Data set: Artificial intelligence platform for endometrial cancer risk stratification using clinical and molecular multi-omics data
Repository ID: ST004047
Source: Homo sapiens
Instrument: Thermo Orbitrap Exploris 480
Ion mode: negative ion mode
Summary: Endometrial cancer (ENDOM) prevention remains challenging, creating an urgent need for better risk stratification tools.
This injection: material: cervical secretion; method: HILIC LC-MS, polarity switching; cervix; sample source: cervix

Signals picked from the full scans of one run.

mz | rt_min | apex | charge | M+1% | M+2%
210.029 | 7.36 | 3.2e5 | - | - | -
500.002 | 7.36 | 2.1e5 | - | - | -
136.027 | 7.37 | 1.5e5 | - | - | -
540.054 | 7.40 | 6.6e5 | 1 | 22 | -
562.036 | 7.40 | 2.0e5 | - | - | -
354.061 | 7.41 | 2.5e5 | - | - | -
103.040 | 7.42 | 1.1e6 | - | - | -
112.052 | 7.42 | 4.3e5 | - | - | -
75.009 | 7.43 | 1.0e6 | - | - | -
73.030 | 7.43 | 5.9e5 | - | - | -
300.049 | 7.44 | 2.2e5 | - | - | -
141.010 | 7.48 | 2.8e5 | - | - | -
329.030 | 7.50 | 2.4e5 | - | - | -
610.166 | 7.52 | 1.4e5 | - | - | -
112.052 | 7.55 | 4.2e5 | - | - | -
428.026 | 7.55 | 1.6e5 | - | - | -
445.053 | 7.56 | 2.6e5 | - | - | -
482.102 | 7.57 | 5.0e5 | 1 | 16 | -
78.919 | 7.60 | 5.4e5 | - | - | -
731.317 | 7.62 | 1.5e5 | 2 | 100 | -
103.040 | 7.63 | 1.3e6 | - | - | -
75.009 | 7.63 | 1.1e6 | - | - | -
141.011 | 7.64 | 1.5e5 | - | - | -
78.919 | 7.66 | 5.5e5 | - | - | -
124.007 | 7.66 | 2.9e5 | - | - | -
426.022 | 7.70 | 3.2e5 | - | - | -
579.027 | 7.70 | 2.3e5 | - | - | -
302.052 | 7.71 | 8.3e5 | 1 | 13 | -
364.026 | 7.71 | 2.2e5 | - | - | -
386.008 | 7.71 | 1.4e5 | - | - | -
320.062 | 7.72 | 7.6e5 | 1 | 13 | -
342.044 | 7.72 | 5.4e5 | 1 | 14 | -
240.051 | 7.72 | 3.8e5 | 1 | 14 | -
134.895 | 7.74 | 6.1e5 | - | - | -
119.976 | 7.74 | 2.8e5 | - | - | -
136.892 | 7.74 | 2.0e5 | - | - | -
116.973 | 7.74 | 1.9e5 | - | - | -
857.847 | 7.74 | 1.9e5 | - | - | -
298.070 | 7.74 | 1.8e5 | - | - | -
124.007 | 7.75 | 4.3e5 | - | - | -
604.070 | 7.75 | 1.6e5 | - | - | -
265.148 | 7.77 | 1.5e5 | - | - | -
568.606 | 7.79 | 4.0e5 | - | - | -
282.029 | 7.81 | 1.9e6 | 1 | 10 | 5
78.919 | 7.81 | 5.7e5 | - | - | -
383.120 | 7.84 | 1.3e6 | 1 | 16 | -
465.123 | 7.84 | 3.2e5 | 1 | 20 | -
503.162 | 7.84 | 2.2e5 | 1 | 21 | -
539.139 | 7.84 | 2.1e5 | - | - | -
341.109 | 7.84 | 1.6e5 | - | - | -
566.158 | 7.86 | 9.4e5 | 1 | 20 | 7
73.030 | 7.86 | 6.3e5 | - | - | -
569.108 | 7.86 | 3.0e5 | 2 | 36 | -
470.669 | 7.86 | 2.7e5 | 2 | 46 | -
425.130 | 7.86 | 1.6e5 | - | - | -
75.009 | 7.88 | 1.2e6 | - | - | -
259.023 | 7.88 | 1.4e5 | - | - | -
582.118 | 7.89 | 4.7e5 | 1 | 20 | 9
221.067 | 7.89 | 3.3e5 | - | - | -
290.556 | 7.89 | 2.0e5 | - | - | -
425.081 | 7.90 | 1.5e5 | - | - | -
319.066 | 7.92 | 1.5e5 | - | - | -
298.070 | 7.93 | 2.1e5 | - | - | -
855.850 | 7.95 | 7.6e5 | 1 | 20 | 35
152.002 | 7.95 | 2.5e5 | - | - | -
300.040 | 7.95 | 1.9e5 | - | - | -
124.007 | 7.99 | 3.2e5 | - | - | -
505.989 | 7.99 | 2.3e5 | - | - | -
222.015 | 8.06 | 2.1e5 | - | - | -
124.007 | 8.07 | 3.7e5 | - | - | -
80.917 | 8.08 | 6.3e5 | - | - | -
78.919 | 8.08 | 5.8e5 | - | - | -
75.009 | 8.09 | 1.1e6 | - | - | -
78.959 | 8.10 | 1.6e6 | - | - | -
272.883 | 8.11 | 5.8e5 | - | - | -
236.953 | 8.11 | 5.4e5 | - | - | -
408.003 | 8.12 | 2.9e5 | - | - | -
490.006 | 8.12 | 1.9e5 | - | - | -
73.030 | 8.14 | 5.5e5 | - | - | -
326.000 | 8.14 | 4.1e5 | - | - | -
78.959 | 8.15 | 1.6e6 | - | - | -
572.010 | 8.15 | 1.6e5 | - | - | -
140.012 | 8.16 | 1.0e6 | - | - | -
78.959 | 8.19 | 1.6e6 | - | - | -
116.972 | 8.19 | 1.8e5 | - | - | -
124.007 | 8.20 | 1.6e6 | - | - | -
819.873 | 8.20 | 8.1e5 | 1 | 18 | -
200.014 | 8.20 | 1.4e5 | - | - | -
146.966 | 8.21 | 7.7e5 | - | - | -
128.035 | 8.21 | 4.8e5 | 1 | 9 | -
244.083 | 8.21 | 3.8e5 | - | - | -
79.957 | 8.21 | 2.9e5 | - | - | -
135.895 | 8.21 | 1.9e5 | - | - | -
879.894 | 8.21 | 1.8e5 | - | - | -
855.850 | 8.23 | 2.5e6 | 1 | 24 | 37
124.007 | 8.23 | 1.8e6 | - | - | -
134.895 | 8.23 | 1.8e6 | - | - | -
611.145 | 8.23 | 1.5e6 | 1 | 25 | 10
882.869 | 8.23 | 1.5e6 | 1 | 19 | 4
119.976 | 8.23 | 1.1e6 | - | - | -
298.070 | 8.23 | 9.9e5 | 1 | 10 | 25
92.928 | 8.23 | 9.4e5 | - | - | -
116.973 | 8.23 | 8.8e5 | - | - | -
305.069 | 8.23 | 8.7e5 | 2 | 26 | -
152.002 | 8.23 | 8.0e5 | - | - | -
156.991 | 8.23 | 7.7e5 | - | - | -
94.925 | 8.23 | 6.7e5 | - | - | -
136.892 | 8.23 | 5.8e5 | - | - | -
300.040 | 8.23 | 5.0e5 | - | - | -
112.986 | 8.23 | 4.5e5 | - | - | -
633.127 | 8.23 | 4.1e5 | 1 | 26 | 16
944.888 | 8.23 | 3.6e5 | 1 | 22 | -
118.970 | 8.23 | 3.2e5 | - | - | -
325.089 | 8.23 | 2.8e5 | - | - | -
119.947 | 8.23 | 2.3e5 | - | - | -
374.222 | 8.23 | 2.1e5 | - | - | -
947.785 | 8.23 | 2.0e5 | - | - | -
362.982 | 8.23 | 2.0e5 | - | - | -
262.093 | 8.23 | 1.9e5 | - | - | -
117.019 | 8.23 | 1.7e5 | - | - | -
146.046 | 8.23 | 1.6e5 | - | - | -
215.033 | 8.23 | 1.6e5 | - | - | -
655.109 | 8.24 | 2.3e5 | 1 | 31 | -
677.091 | 8.24 | 1.9e5 | - | - | -
78.959 | 8.26 | 1.7e6 | - | - | -
472.567 | 8.26 | 1.6e5 | - | - | -
126.905 | 8.28 | 1.1e6 | - | - | -
282.029 | 8.34 | 1.6e5 | - | - | -
290.088 | 8.35 | 1.6e5 | - | - | -
75.009 | 8.37 | 1.1e6 | - | - | -
78.959 | 8.38 | 1.7e6 | - | - | -
136.965 | 8.39 | 1.0e6 | - | - | -
103.004 | 8.39 | 1.4e5 | - | - | -
78.959 | 8.44 | 1.6e6 | - | - | -
168.043 | 8.45 | 6.0e5 | - | - | -
75.009 | 8.46 | 1.3e6 | - | - | -
315.042 | 8.46 | 2.3e5 | - | - | -
284.920 | 8.47 | 1.7e5 | - | - | -
242.080 | 8.48 | 3.3e5 | - | - | -
665.215 | 8.50 | 6.4e5 | 1 | 24 | 9
545.173 | 8.50 | 5.5e5 | 1 | 24 | -
288.073 | 8.50 | 5.0e5 | - | - | -
383.120 | 8.50 | 3.9e5 | - | - | -
350.110 | 8.50 | 2.9e5 | 1 | 18 | -
728.210 | 8.50 | 2.5e5 | - | - | -
587.183 | 8.50 | 2.0e5 | - | - | -
318.083 | 8.50 | 1.7e5 | - | - | -
221.067 | 8.51 | 1.8e5 | - | - | -
96.970 | 8.52 | 1.7e6 | - | - | -
446.965 | 8.52 | 1.7e5 | - | - | -
73.030 | 8.53 | 5.7e5 | - | - | -
78.959 | 8.55 | 1.7e6 | - | - | -
75.009 | 8.56 | 1.3e6 | - | - | -
73.030 | 8.57 | 5.7e5 | - | - | -
96.970 | 8.58 | 1.7e6 | - | - | -
115.004 | 8.58 | 1.8e5 | - | - | -
124.007 | 8.60 | 2.4e5 | - | - | -
282.958 | 8.61 | 4.8e5 | - | - | -
364.961 | 8.61 | 2.8e5 | - | - | -
855.850 | 8.65 | 1.2e6 | 1 | 23 | 36
152.002 | 8.65 | 1.7e5 | - | - | -
96.970 | 8.70 | 1.7e6 | - | - | -
327.182 | 8.72 | 2.7e6 | - | - | -
326.198 | 8.72 | 3.9e5 | 1 | 23 | -
283.130 | 8.73 | 6.8e5 | 1 | 15 | -
308.187 | 8.74 | 2.5e5 | 1 | 29 | -
74.025 | 8.75 | 7.1e5 | - | - | -
328.185 | 8.75 | 5.4e5 | - | - | -
827.268 | 8.75 | 1.7e5 | - | - | -
191.056 | 8.76 | 1.6e5 | - | - | -
147.030 | 8.78 | 2.9e5 | - | - | -
324.182 | 8.82 | 2.3e5 | - | - | -
284.114 | 8.82 | 1.7e5 | - | - | -
157.062 | 8.84 | 1.6e5 | - | - | -
75.009 | 8.85 | 1.4e6 | - | - | -
119.017 | 8.87 | 3.6e5 | - | - | -
73.030 | 8.88 | 5.8e5 | - | - | -
343.995 | 8.89 | 3.7e5 | - | - | -
75.009 | 8.90 | 1.4e6 | - | - | -
74.025 | 8.91 | 7.7e5 | - | - | -
96.970 | 8.92 | 1.4e6 | - | - | -
124.007 | 8.94 | 2.6e5 | - | - | -
124.007 | 9.03 | 3.2e5 | - | - | -
131.083 | 9.08 | 2.6e5 | - | - | -
298.932 | 9.08 | 1.7e5 | - | - | -
96.970 | 9.10 | 1.2e6 | - | - | -
173.105 | 9.11 | 3.1e5 | - | - | -
178.973 | 9.11 | 1.7e5 | - | - | -
100.004 | 9.14 | 1.6e5 | - | - | -
75.009 | 9.17 | 1.7e6 | - | - | -
74.025 | 9.17 | 1.0e6 | - | - | -
124.040 | 9.17 | 6.3e5 | 1 | 7 | -
116.072 | 9.17 | 3.3e5 | - | - | -
94.030 | 9.17 | 2.1e5 | - | - | -
131.035 | 9.17 | 1.9e5 | - | - | -
78.919 | 9.19 | 5.5e5 | - | - | -
75.009 | 9.21 | 1.3e6 | - | - | -
145.098 | 9.25 | 5.4e5 | - | - | -
124.007 | 9.27 | 4.0e5 | - | - | -
944.888 | 9.27 | 1.5e5 | - | - | -
